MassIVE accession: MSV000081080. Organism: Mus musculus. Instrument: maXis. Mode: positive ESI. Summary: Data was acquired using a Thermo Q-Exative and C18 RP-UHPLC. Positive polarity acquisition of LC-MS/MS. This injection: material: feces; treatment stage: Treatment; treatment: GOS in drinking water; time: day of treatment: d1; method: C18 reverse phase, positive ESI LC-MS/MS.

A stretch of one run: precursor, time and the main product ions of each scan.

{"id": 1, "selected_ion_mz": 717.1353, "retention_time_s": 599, "data": [[359.2126, 1], [405.2385, 2], [424.2575, 1], [446.2760, 1], [504.3153, 1], [668.1046, 1], [668.4344, 2], [668.7744, 3], [681.4266, 2], [717.1351, 100]]}

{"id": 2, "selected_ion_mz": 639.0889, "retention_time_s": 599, "data": [[117.0892, 4], [157.1179, 4], [175.1311, 2], [347.2001, 2], [371.2343, 2], [389.2434, 3], [447.2850, 2], [453.2861, 3], [621.4055, 2], [639.0874, 100]]}

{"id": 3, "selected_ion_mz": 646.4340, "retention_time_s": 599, "data": [[389.2425, 62], [405.2384, 68], [409.2623, 78], [417.2541, 94], [438.2816, 75], [447.2863, 100], [463.2785, 80], [467.3010, 79], [475.2981, 68], [504.3151, 79]]}

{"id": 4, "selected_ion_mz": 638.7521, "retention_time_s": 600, "data": [[117.0894, 1], [389.2437, 2], [447.2830, 2], [453.2812, 2], [467.2958, 1], [477.2944, 1], [505.3233, 2], [563.3657, 2], [593.3784, 2], [638.7518, 100]]}

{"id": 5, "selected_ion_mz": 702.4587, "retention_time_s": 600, "data": [[175.1282, 2], [419.2498, 2], [435.2473, 2], [446.2751, 2], [475.3035, 2], [653.4292, 3], [653.7543, 3], [654.0936, 3], [654.4315, 2], [702.4585, 100]]}

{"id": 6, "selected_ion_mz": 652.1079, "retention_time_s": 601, "data": [[380.2362, 50], [389.2420, 100], [446.2759, 56], [447.2848, 72], [475.2957, 56], [505.3218, 59], [533.3364, 51], [563.3657, 70], [621.4070, 54], [649.0869, 46]]}

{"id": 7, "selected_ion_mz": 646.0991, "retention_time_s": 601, "data": [[117.0890, 81], [388.2353, 73], [389.2433, 88], [405.2390, 67], [409.2610, 61], [417.2577, 96], [447.2873, 78], [475.2931, 70], [504.3199, 65], [505.3218, 100]]}

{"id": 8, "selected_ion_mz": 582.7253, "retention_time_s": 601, "data": [[117.0895, 73], [351.2177, 76], [380.2385, 63], [389.2450, 65], [409.2609, 76], [429.2744, 41], [438.2777, 62], [447.2859, 100], [467.2979, 61], [505.3277, 52]]}

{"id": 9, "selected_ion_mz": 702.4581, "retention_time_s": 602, "data": [[117.0902, 1], [447.2823, 1], [468.2880, 1], [477.2949, 1], [491.3048, 1], [549.3428, 1], [653.7570, 1], [654.0878, 1], [699.4558, 1], [702.4572, 100]]}

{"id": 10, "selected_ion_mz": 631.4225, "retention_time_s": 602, "data": [[389.2413, 79], [395.2400, 80], [402.2472, 53], [409.2568, 73], [419.2519, 55], [424.2641, 81], [438.2781, 60], [447.2840, 75], [453.2835, 100], [477.2884, 54]]}

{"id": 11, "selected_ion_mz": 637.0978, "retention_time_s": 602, "data": [[389.2431, 100], [419.2519, 83], [447.2845, 72], [453.2860, 65], [482.8061, 52], [505.3227, 83], [511.8254, 55], [621.4026, 59], [635.1504, 74], [635.4030, 65]]}

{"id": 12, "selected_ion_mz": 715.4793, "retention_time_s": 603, "data": [[117.0893, 48], [389.2411, 64], [454.2755, 65], [505.3242, 51], [541.3370, 49], [563.3656, 48], [711.4483, 50], [711.7834, 96], [712.1185, 100], [712.4549, 91]]}

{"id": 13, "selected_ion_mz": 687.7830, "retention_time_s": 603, "data": [[117.0888, 2], [419.2507, 2], [447.2754, 2], [477.2928, 2], [482.3039, 1], [535.3320, 2], [639.4215, 2], [639.7495, 2], [663.0914, 1], [687.7823, 100]]}

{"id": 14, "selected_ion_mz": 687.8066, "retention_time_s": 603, "data": [[108.0864, 1], [117.0911, 1], [361.2256, 2], [405.2531, 1], [424.2791, 1], [447.2966, 2], [453.2928, 1], [639.4422, 2], [639.7776, 2], [687.8063, 100]]}

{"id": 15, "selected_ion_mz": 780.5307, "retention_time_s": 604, "data": [[151.0908, 3], [432.2775, 2], [584.3947, 2], [731.4880, 2], [731.8361, 2], [732.1712, 5], [732.5045, 2], [777.5450, 3], [778.1838, 2], [780.5314, 100]]}

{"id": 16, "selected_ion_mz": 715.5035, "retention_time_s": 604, "data": [[117.0924, 49], [409.2735, 39], [425.2707, 43], [447.2994, 57], [505.3396, 52], [621.4233, 65], [679.4691, 45], [711.8127, 88], [712.1459, 85], [712.4749, 100]]}

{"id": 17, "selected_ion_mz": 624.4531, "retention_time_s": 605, "data": [[117.0964, 4], [331.2289, 2], [389.2708, 2], [447.3164, 3], [460.3244, 2], [491.3435, 2], [505.3579, 2], [540.0291, 1], [622.0621, 9], [624.4536, 100]]}

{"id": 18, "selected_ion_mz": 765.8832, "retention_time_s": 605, "data": [[477.3282, 2], [505.3538, 2], [687.8427, 2], [711.8368, 2], [716.8475, 3], [717.1808, 3], [717.5132, 5], [717.8568, 2], [718.1876, 2], [765.8834, 100]]}

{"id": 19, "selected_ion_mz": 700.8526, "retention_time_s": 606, "data": [[389.2711, 51], [432.2928, 46], [447.3152, 66], [461.3155, 46], [467.3305, 52], [563.4063, 68], [679.4983, 49], [697.1633, 100], [697.4939, 63], [697.8302, 73]]}

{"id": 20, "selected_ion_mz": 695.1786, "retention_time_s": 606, "data": [[319.1877, 55], [374.2466, 57], [380.2681, 48], [389.2716, 57], [409.2875, 48], [490.3313, 70], [519.3572, 70], [548.8831, 44], [672.8200, 75], [673.1511, 100]]}

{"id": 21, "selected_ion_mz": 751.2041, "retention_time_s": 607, "data": [[395.2657, 2], [405.2619, 2], [435.2767, 2], [461.3133, 2], [519.3614, 2], [702.1754, 4], [702.5037, 8], [702.8348, 5], [703.1736, 3], [751.2037, 100]]}

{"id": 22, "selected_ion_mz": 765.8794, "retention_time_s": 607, "data": [[166.0954, 1], [382.2431, 1], [388.2656, 1], [673.1448, 1], [687.8310, 3], [716.8416, 2], [717.5141, 3], [721.5137, 1], [737.5366, 2], [765.8806, 100]]}

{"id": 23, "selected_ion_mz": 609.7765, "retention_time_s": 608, "data": [[331.2224, 1], [371.2543, 2], [389.2688, 4], [438.3061, 2], [447.3157, 4], [467.3324, 2], [503.3393, 1], [505.3548, 2], [563.3993, 4], [609.7747, 100]]}

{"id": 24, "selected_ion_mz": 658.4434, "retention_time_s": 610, "data": [[115.0759, 2], [117.0894, 2], [313.1952, 2], [389.2484, 2], [447.2918, 1], [453.7935, 1], [505.3322, 2], [563.3728, 1], [621.4188, 2], [658.4431, 100]]}

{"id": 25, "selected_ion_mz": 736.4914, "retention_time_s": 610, "data": [[115.0735, 1], [133.0868, 1], [410.2648, 1], [482.3092, 1], [593.3832, 1], [672.7854, 1], [687.4547, 2], [687.7897, 2], [688.1275, 3], [736.4917, 100]]}

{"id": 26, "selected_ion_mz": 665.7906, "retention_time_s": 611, "data": [[117.0898, 80], [347.2025, 100], [359.2188, 68], [380.7441, 75], [389.2471, 69], [417.2607, 94], [446.2839, 81], [447.2886, 94], [475.3051, 85], [504.3270, 71]]}

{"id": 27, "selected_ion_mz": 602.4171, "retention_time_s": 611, "data": [[117.0907, 67], [313.1963, 41], [351.2223, 39], [380.2431, 55], [389.2495, 100], [409.2646, 71], [438.2856, 43], [447.2895, 98], [467.3092, 35], [505.3332, 45]]}

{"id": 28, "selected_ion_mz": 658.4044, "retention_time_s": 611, "data": [[117.0846, 1], [175.1210, 1], [389.2264, 1], [424.2430, 1], [447.2635, 1], [453.2650, 1], [505.3016, 1], [621.3805, 1], [651.3919, 1], [658.4043, 100]]}

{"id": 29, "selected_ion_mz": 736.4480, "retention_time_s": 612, "data": [[117.0842, 1], [389.2227, 1], [438.7629, 1], [454.2525, 1], [505.3022, 2], [541.3077, 1], [679.4175, 1], [687.7536, 1], [688.0890, 1], [736.4483, 100]]}

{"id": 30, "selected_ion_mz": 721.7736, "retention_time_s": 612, "data": [[117.0830, 1], [366.2067, 1], [389.2267, 1], [424.2500, 2], [672.7415, 2], [673.0730, 2], [673.4087, 3], [673.7415, 1], [695.4050, 1], [721.7736, 100]]}

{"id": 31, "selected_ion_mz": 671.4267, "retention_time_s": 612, "data": [[359.2007, 76], [389.2230, 87], [405.2208, 92], [446.7610, 100], [447.2642, 91], [505.3015, 84], [621.3781, 91], [622.3854, 81], [637.3749, 79], [668.4056, 76]]}

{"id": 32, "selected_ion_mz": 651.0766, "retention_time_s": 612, "data": [[117.0847, 100], [389.2258, 95], [395.2266, 92], [419.2330, 85], [424.2449, 96], [447.2637, 85], [453.2625, 79], [482.2802, 69], [505.3013, 90], [593.3485, 70]]}

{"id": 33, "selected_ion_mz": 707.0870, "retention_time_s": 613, "data": [[117.0816, 2], [366.1984, 2], [424.2391, 2], [475.2659, 2], [482.7774, 2], [658.0536, 4], [658.3882, 5], [658.7275, 4], [659.0600, 2], [707.0856, 100]]}

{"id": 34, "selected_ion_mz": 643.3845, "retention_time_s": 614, "data": [[108.0767, 2], [331.1819, 2], [389.2217, 3], [433.2398, 2], [447.2564, 3], [460.2577, 2], [491.2760, 2], [563.3320, 2], [621.3647, 2], [643.3824, 100]]}

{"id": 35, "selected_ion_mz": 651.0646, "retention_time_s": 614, "data": [[351.1958, 73], [380.2138, 90], [389.2182, 80], [409.2324, 68], [424.7368, 80], [438.2489, 81], [447.2559, 100], [453.2562, 81], [482.2776, 73], [511.2979, 74]]}

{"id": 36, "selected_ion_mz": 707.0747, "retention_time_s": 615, "data": [[157.1055, 1], [361.1817, 2], [409.2242, 1], [447.2475, 2], [453.2464, 2], [621.3564, 2], [658.0430, 2], [658.3778, 3], [658.7128, 3], [707.0740, 100]]}

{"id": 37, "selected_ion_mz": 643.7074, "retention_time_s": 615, "data": [[117.0806, 2], [373.1982, 1], [389.2086, 2], [409.2229, 2], [431.2338, 1], [433.2333, 2], [447.2503, 2], [505.2819, 2], [621.3571, 2], [643.7059, 100]]}

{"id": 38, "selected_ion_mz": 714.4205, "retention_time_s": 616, "data": [[117.0813, 59], [175.1151, 54], [374.1909, 60], [432.2295, 56], [447.2466, 57], [461.2440, 62], [490.2654, 54], [658.0442, 79], [658.3797, 100], [658.7164, 52]]}

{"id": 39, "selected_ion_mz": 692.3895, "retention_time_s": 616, "data": [[389.2076, 2], [438.2363, 2], [505.2717, 2], [643.6984, 2], [644.0278, 3], [644.3657, 2], [672.7126, 2], [673.0471, 2], [674.8554, 2], [692.3890, 100]]}

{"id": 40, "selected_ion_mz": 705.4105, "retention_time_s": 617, "data": [[389.2061, 93], [438.2347, 79], [447.2410, 96], [505.2754, 87], [526.2756, 97], [621.3494, 73], [658.0297, 74], [658.3704, 100], [679.3825, 75], [702.0527, 84]]}

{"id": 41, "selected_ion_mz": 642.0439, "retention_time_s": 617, "data": [[371.1974, 71], [389.2067, 63], [402.2100, 58], [433.2280, 61], [447.2422, 100], [489.2621, 66], [505.2773, 58], [518.2828, 77], [607.3315, 56], [621.3458, 61]]}

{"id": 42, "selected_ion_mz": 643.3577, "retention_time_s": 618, "data": [[373.1937, 1], [389.2031, 1], [431.2273, 1], [438.7392, 1], [447.2401, 2], [460.2398, 1], [563.3079, 2], [621.3425, 1], [641.8406, 3], [643.3580, 100]]}

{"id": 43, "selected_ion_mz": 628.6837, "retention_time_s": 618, "data": [[215.1165, 1], [351.1801, 2], [380.1950, 2], [389.2017, 2], [447.2393, 2], [467.2469, 2], [505.2762, 2], [563.3115, 2], [621.3459, 2], [628.6844, 100]]}

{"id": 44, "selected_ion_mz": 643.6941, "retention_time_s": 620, "data": [[373.1900, 1], [375.1890, 2], [389.2024, 1], [431.2274, 1], [447.2378, 1], [505.2727, 1], [621.3422, 1], [641.8460, 4], [642.0959, 6], [643.6945, 100]]}

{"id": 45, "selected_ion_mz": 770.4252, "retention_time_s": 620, "data": [[117.0771, 2], [180.0822, 2], [461.2344, 1], [692.0516, 1], [692.7191, 1], [711.3743, 1], [721.4033, 2], [721.7360, 2], [722.0681, 3], [770.4262, 100]]}

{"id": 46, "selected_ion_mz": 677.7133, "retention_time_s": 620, "data": [[99.0688, 2], [389.2020, 2], [395.2035, 2], [424.2237, 3], [447.2412, 3], [629.0139, 3], [674.8602, 2], [675.1143, 3], [675.3661, 3], [677.7129, 100]]}

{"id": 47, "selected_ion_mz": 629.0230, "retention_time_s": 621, "data": [[380.2019, 1], [389.2056, 2], [409.2201, 2], [438.2377, 1], [447.2425, 2], [467.7556, 1], [505.2781, 2], [563.3129, 2], [621.3484, 2], [629.0236, 100]]}

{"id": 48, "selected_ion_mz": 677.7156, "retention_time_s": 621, "data": [[447.2441, 2], [453.2431, 1], [482.2595, 1], [505.2779, 2], [563.3086, 1], [621.3516, 1], [674.8681, 1], [675.1097, 2], [675.3654, 1], [677.7160, 100]]}

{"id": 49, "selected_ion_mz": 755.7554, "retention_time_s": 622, "data": [[133.0719, 2], [432.2214, 2], [482.7527, 2], [504.2721, 2], [706.7291, 3], [707.0596, 3], [707.3998, 3], [707.7350, 2], [711.3839, 2], [755.7555, 100]]}

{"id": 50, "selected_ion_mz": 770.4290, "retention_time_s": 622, "data": [[467.2524, 2], [505.2734, 2], [563.3054, 2], [677.7136, 2], [679.3781, 2], [692.0557, 2], [721.7407, 2], [722.4034, 2], [755.3875, 2], [770.4298, 100]]}

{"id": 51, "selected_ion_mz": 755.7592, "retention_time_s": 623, "data": [[89.0513, 2], [177.0902, 1], [403.2069, 2], [410.2105, 2], [475.2465, 2], [677.3893, 1], [706.7305, 2], [707.0660, 2], [707.4000, 3], [755.7608, 100]]}

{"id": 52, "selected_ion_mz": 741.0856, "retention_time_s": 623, "data": [[99.0717, 1], [475.2500, 1], [505.2799, 1], [628.6934, 1], [692.0572, 2], [692.3920, 5], [692.7226, 3], [693.0571, 1], [721.7343, 1], [741.0873, 100]]}

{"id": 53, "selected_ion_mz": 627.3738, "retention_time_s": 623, "data": [[313.1642, 47], [351.1862, 41], [371.2005, 40], [389.2084, 76], [409.2214, 53], [447.2445, 100], [467.2566, 42], [505.2802, 90], [563.3141, 63], [621.3506, 77]]}

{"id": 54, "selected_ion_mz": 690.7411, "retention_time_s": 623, "data": [[117.0778, 90], [389.2071, 82], [446.2380, 73], [447.2435, 65], [504.2692, 71], [505.2784, 84], [563.3164, 77], [621.3557, 83], [679.3849, 100], [687.3878, 79]]}

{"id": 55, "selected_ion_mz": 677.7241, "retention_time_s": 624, "data": [[117.0793, 1], [389.2109, 1], [409.2266, 1], [419.2183, 1], [447.2487, 1], [482.2589, 1], [505.2835, 1], [563.3193, 1], [629.3619, 1], [677.7241, 100]]}

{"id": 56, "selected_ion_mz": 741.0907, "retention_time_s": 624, "data": [[233.1507, 1], [432.2267, 1], [447.2439, 1], [504.2710, 1], [519.2845, 1], [692.0560, 2], [692.3970, 3], [692.7303, 2], [737.4237, 1], [741.0912, 100]]}

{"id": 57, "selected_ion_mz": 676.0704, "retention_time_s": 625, "data": [[361.1826, 58], [366.1909, 56], [389.2121, 100], [419.2202, 54], [447.2469, 80], [467.2604, 49], [505.2829, 54], [563.3181, 52], [629.0253, 91], [629.3624, 67]]}

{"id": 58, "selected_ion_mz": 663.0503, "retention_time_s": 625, "data": [[233.1485, 2], [375.2038, 3], [389.2100, 3], [438.2394, 3], [438.7547, 2], [447.2448, 3], [460.2532, 3], [496.2733, 2], [503.2730, 2], [663.0490, 100]]}

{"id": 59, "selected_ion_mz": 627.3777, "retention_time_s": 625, "data": [[313.1625, 43], [331.1731, 39], [389.2112, 80], [447.2473, 100], [467.2607, 45], [496.7801, 42], [505.2826, 56], [554.3087, 37], [563.3202, 76], [621.3577, 75]]}

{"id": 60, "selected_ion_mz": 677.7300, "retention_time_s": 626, "data": [[419.2249, 1], [424.2360, 1], [438.2464, 1], [453.2500, 1], [482.2733, 1], [505.2861, 1], [535.2944, 1], [563.3210, 1], [621.3589, 1], [677.7311, 100]]}

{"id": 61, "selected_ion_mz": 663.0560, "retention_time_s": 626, "data": [[117.0786, 1], [175.1142, 1], [375.2019, 1], [389.2141, 2], [433.2396, 1], [489.7721, 1], [505.2869, 2], [563.3267, 1], [621.3625, 2], [663.0561, 100]]}

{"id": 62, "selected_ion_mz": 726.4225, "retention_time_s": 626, "data": [[117.0806, 1], [447.2508, 2], [491.2698, 1], [505.2812, 1], [677.3934, 2], [677.7255, 4], [678.0660, 3], [678.7350, 1], [707.0717, 1], [726.4235, 100]]}

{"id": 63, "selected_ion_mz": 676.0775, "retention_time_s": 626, "data": [[419.2204, 96], [424.2344, 81], [453.2494, 90], [477.2579, 77], [535.2918, 100], [540.3049, 77], [563.3229, 76], [628.7013, 84], [629.0347, 98], [651.3676, 99]]}

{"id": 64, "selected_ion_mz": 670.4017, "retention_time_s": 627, "data": [[117.0788, 82], [366.1970, 72], [380.2104, 75], [409.2271, 81], [424.2320, 69], [447.2506, 87], [453.2483, 78], [482.7732, 69], [648.0412, 100], [667.8806, 86]]}

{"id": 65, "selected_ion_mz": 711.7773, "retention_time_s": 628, "data": [[505.3017, 2], [621.3830, 2], [662.7456, 5], [663.0790, 6], [663.4147, 7], [663.7490, 3], [678.4068, 2], [692.1012, 3], [692.4299, 3], [711.7754, 100]]}

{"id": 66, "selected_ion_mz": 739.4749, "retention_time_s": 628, "data": [[389.2294, 82], [432.2462, 56], [461.2644, 83], [496.8051, 56], [519.3018, 57], [667.3871, 56], [679.4251, 63], [735.7815, 66], [736.1160, 100], [736.4523, 75]]}

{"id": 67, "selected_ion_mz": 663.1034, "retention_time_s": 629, "data": [[389.2448, 1], [402.2486, 1], [431.2719, 1], [447.2836, 1], [460.2914, 1], [467.2980, 1], [491.3092, 1], [496.3174, 1], [505.3258, 1], [663.1036, 100]]}

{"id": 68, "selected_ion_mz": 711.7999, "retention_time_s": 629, "data": [[117.0887, 1], [389.2411, 1], [446.2740, 2], [467.2971, 1], [475.2903, 2], [662.7679, 2], [663.1038, 2], [663.4371, 4], [663.7724, 2], [711.8008, 100]]}

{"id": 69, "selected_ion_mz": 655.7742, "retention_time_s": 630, "data": [[375.2288, 70], [389.2427, 88], [402.2511, 60], [409.2563, 71], [431.2689, 96], [433.2702, 64], [438.2749, 100], [447.2829, 69], [460.2903, 72], [489.3123, 85]]}

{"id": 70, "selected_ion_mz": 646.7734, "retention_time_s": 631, "data": [[115.0720, 43], [380.2364, 73], [389.2408, 95], [409.2569, 80], [438.2767, 78], [447.2817, 100], [467.3005, 76], [505.3238, 84], [563.3657, 64], [621.4031, 41]]}

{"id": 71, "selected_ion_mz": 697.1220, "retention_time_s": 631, "data": [[409.2550, 2], [419.2501, 2], [424.2667, 2], [648.0894, 3], [648.4240, 4], [648.7598, 3], [649.0907, 2], [678.1113, 2], [678.4432, 2], [697.1230, 100]]}

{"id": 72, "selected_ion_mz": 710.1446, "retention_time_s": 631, "data": [[446.2736, 35], [447.2828, 50], [463.2738, 55], [475.2945, 48], [504.3130, 46], [505.3210, 37], [621.4050, 38], [662.7672, 83], [663.0991, 100], [663.4316, 81]]}

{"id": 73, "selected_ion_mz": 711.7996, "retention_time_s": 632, "data": [[186.1192, 1], [389.2397, 1], [409.2552, 2], [438.2785, 1], [447.2827, 1], [475.2941, 1], [505.3219, 1], [662.7648, 2], [663.4315, 1], [711.7993, 100]]}

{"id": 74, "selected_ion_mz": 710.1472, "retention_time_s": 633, "data": [[417.2539, 51], [438.2790, 61], [446.2731, 60], [447.2818, 73], [467.2980, 53], [475.2980, 57], [504.3140, 51], [621.4008, 66], [662.7658, 100], [663.1021, 88]]}

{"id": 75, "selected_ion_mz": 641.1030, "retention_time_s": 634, "data": [[117.0888, 61], [380.2393, 57], [389.2446, 84], [409.2581, 97], [438.2810, 67], [438.7838, 57], [447.2851, 100], [467.2992, 74], [496.3201, 63], [505.3272, 58]]}

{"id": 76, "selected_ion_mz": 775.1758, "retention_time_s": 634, "data": [[347.2023, 2], [389.2459, 3], [662.7724, 2], [711.4568, 2], [711.8024, 2], [726.1436, 5], [726.4847, 9], [726.8107, 5], [727.1533, 3], [775.1761, 100]]}

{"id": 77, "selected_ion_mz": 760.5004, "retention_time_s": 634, "data": [[505.3383, 2], [648.4269, 3], [696.7834, 3], [711.4650, 6], [711.8010, 16], [712.1379, 12], [712.4702, 6], [712.8073, 2], [741.1562, 2], [760.4996, 100]]}

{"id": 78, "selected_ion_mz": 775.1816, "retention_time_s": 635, "data": [[117.0893, 2], [338.1860, 2], [389.2480, 3], [454.7746, 2], [697.1429, 2], [726.1535, 4], [726.4830, 2], [726.8127, 3], [727.4871, 2], [775.1836, 100]]}

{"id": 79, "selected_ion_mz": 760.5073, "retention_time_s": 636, "data": [[117.0904, 2], [648.0992, 3], [648.4373, 2], [697.1345, 2], [711.4742, 7], [711.8085, 7], [712.1437, 8], [712.4753, 5], [755.5007, 2], [760.5071, 100]]}

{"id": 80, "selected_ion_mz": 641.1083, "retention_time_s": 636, "data": [[313.1956, 43], [351.2198, 55], [371.2382, 42], [380.2408, 63], [389.2469, 90], [409.2604, 78], [438.2839, 73], [447.2883, 100], [467.3059, 59], [621.4136, 35]]}

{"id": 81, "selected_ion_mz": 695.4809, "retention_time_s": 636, "data": [[409.2650, 36], [424.2698, 41], [447.2899, 38], [482.3091, 39], [648.0999, 100], [648.4335, 87], [648.7670, 68], [649.1028, 43], [693.1966, 44], [693.4490, 40]]}

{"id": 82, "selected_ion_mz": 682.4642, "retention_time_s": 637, "data": [[108.0862, 2], [409.2619, 2], [433.2752, 1], [438.2900, 2], [447.2921, 2], [505.3348, 2], [663.1096, 2], [663.4459, 2], [665.4500, 1], [682.4647, 100]]}

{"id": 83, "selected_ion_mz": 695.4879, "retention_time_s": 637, "data": [[419.2618, 52], [424.2693, 59], [438.2871, 44], [505.3342, 46], [648.1076, 100], [648.4398, 95], [648.7755, 79], [651.4300, 46], [693.2057, 93], [693.4580, 64]]}

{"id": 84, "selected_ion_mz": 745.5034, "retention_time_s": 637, "data": [[389.2425, 3], [555.3605, 2], [696.8059, 14], [697.1393, 19], [697.4750, 13], [697.8089, 7], [698.1379, 4], [698.4770, 2], [741.8243, 3], [745.5032, 100]]}

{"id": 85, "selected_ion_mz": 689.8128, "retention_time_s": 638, "data": [[380.2446, 90], [409.2696, 49], [424.7737, 44], [438.2841, 74], [453.2906, 57], [482.3125, 56], [489.3137, 45], [511.3352, 47], [648.1048, 100], [648.4379, 66]]}

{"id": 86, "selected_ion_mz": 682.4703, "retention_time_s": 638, "data": [[373.2406, 2], [433.2806, 2], [438.2889, 1], [447.2961, 2], [460.3000, 1], [489.3271, 1], [518.3401, 1], [563.3777, 2], [665.4502, 1], [682.4703, 100]]}

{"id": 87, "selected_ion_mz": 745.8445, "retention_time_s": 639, "data": [[99.0802, 1], [410.2637, 2], [439.2796, 1], [526.3405, 2], [696.8140, 2], [697.1402, 7], [697.4799, 5], [697.8113, 2], [698.1467, 2], [745.8456, 100]]}

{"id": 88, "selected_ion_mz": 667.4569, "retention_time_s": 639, "data": [[331.2116, 3], [380.2450, 6], [389.2548, 2], [409.2679, 3], [447.2927, 3], [563.3784, 3], [648.1154, 6], [648.4448, 7], [648.7809, 3], [667.4595, 100]]}

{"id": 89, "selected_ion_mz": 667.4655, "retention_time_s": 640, "data": [[117.0943, 2], [380.2515, 3], [409.2707, 3], [447.2998, 3], [505.3462, 3], [563.3879, 2], [621.4319, 3], [648.1172, 3], [648.4498, 3], [667.4661, 100]]}

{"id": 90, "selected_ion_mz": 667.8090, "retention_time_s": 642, "data": [[380.2575, 2], [389.2617, 3], [409.2772, 2], [438.7997, 2], [447.3069, 3], [467.3251, 2], [525.3664, 2], [563.3939, 2], [621.4418, 2], [667.8091, 100]]}

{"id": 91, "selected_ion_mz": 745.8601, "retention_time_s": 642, "data": [[333.1982, 1], [389.2628, 1], [409.2784, 2], [438.8065, 1], [449.2837, 2], [505.3494, 1], [526.3642, 2], [697.1548, 1], [737.5233, 2], [745.8608, 100]]}

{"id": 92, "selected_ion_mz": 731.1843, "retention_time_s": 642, "data": [[417.7807, 1], [438.3046, 2], [467.3230, 1], [563.3940, 1], [682.1467, 3], [682.4835, 4], [682.8195, 7], [683.1491, 1], [695.4843, 1], [731.1856, 100]]}

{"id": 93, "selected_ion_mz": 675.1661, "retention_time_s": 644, "data": [[313.2080, 97], [373.2526, 100], [402.2763, 87], [409.2828, 86], [431.3000, 88], [438.3040, 99], [447.3123, 97], [460.3226, 92], [467.3290, 74], [496.3505, 81]]}

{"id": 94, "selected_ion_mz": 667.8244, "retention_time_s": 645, "data": [[380.2652, 1], [389.2711, 1], [409.2878, 2], [438.3116, 1], [447.3155, 1], [467.3328, 2], [505.3634, 1], [563.4059, 1], [621.4506, 2], [667.8249, 100]]}

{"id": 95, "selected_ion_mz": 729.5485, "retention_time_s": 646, "data": [[417.2854, 34], [446.3058, 27], [467.3319, 28], [504.3513, 51], [505.3601, 32], [591.4193, 26], [682.1637, 100], [682.4969, 89], [682.8326, 48], [683.1632, 26]]}

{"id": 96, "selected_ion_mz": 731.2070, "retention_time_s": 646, "data": [[388.2639, 1], [405.2739, 1], [438.3130, 1], [446.3118, 1], [475.3314, 1], [504.3543, 1], [682.5062, 1], [682.8411, 1], [683.1707, 1], [731.2079, 100]]}

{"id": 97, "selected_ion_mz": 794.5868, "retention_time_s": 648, "data": [[345.2396, 3], [425.2914, 3], [454.3081, 3], [512.8546, 3], [667.5035, 4], [667.8207, 4], [745.5450, 5], [745.8844, 7], [746.2209, 5], [794.5864, 100]]}

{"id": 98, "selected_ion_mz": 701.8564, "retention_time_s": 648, "data": [[438.3121, 4], [447.3166, 3], [503.3420, 3], [621.4626, 4], [681.9962, 2], [682.1744, 8], [682.5074, 10], [682.8411, 7], [699.8184, 2], [701.8555, 100]]}

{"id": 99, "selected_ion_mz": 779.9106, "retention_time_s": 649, "data": [[667.4840, 4], [667.4966, 4], [667.8237, 4], [668.1629, 4], [716.1949, 4], [730.8779, 8], [731.2142, 8], [731.5417, 9], [731.8800, 5], [779.9099, 100]]}

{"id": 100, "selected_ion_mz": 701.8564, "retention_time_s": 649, "data": [[108.0920, 2], [117.0978, 2], [402.2915, 2], [431.3015, 2], [447.3203, 2], [489.3474, 3], [679.5132, 2], [682.5081, 4], [682.8423, 2], [701.8569, 100]]}
